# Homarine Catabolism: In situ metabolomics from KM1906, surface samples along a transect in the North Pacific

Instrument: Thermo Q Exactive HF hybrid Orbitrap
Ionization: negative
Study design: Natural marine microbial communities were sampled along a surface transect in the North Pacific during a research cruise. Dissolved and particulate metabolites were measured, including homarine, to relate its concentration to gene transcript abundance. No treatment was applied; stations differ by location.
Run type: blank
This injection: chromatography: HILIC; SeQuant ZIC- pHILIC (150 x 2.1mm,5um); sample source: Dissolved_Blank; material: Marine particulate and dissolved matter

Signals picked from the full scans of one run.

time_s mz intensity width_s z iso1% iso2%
1307 174.961 6.0e4 12 - - -
1307 216.921 5.8e4 14 - - -
1307 224.915 5.5e4 17 - - -
1308 137.035 2.2e5 37 - - -
1308 230.105 4.5e4 8 - - -
1309 158.943 5.5e4 17 - - -
1309 122.071 4.5e4 11 - - -
1309 103.039 3.7e4 7 - - -
1310 314.886 5.8e4 7 - - -
1310 398.873 4.8e4 10 - - -
1310 128.034 4.4e4 7 - - -
1312 195.906 6.6e4 14 - - -
1312 135.035 5.7e4 8 - - -
1312 75.008 3.1e5 29 - - -
1313 61.002 2.5e5 10 - - -
1313 212.876 1.2e5 10 - - -
1313 246.930 7.8e4 41 - - -
1313 61.970 5.4e4 11 - - -
1314 227.023 1.3e5 16 - - -
1314 101.023 1.2e5 61 - - -
1314 322.886 1.0e5 9 - - -
1315 93.033 3.0e5 160 - - -
1315 157.011 9.6e4 132 - - -
1315 420.855 5.6e4 8 - - -
1316 212.235 2.6e5 7 - - -
1316 115.039 2.1e5 93 - - -
1316 159.011 6.1e4 7 - - -
1317 101.060 2.7e5 11 - - -
1317 211.912 2.6e5 12 - - -
1317 212.018 1.3e5 16 - - -
1317 93.019 9.7e4 8 - - -
1317 72.008 7.3e4 37 - - -
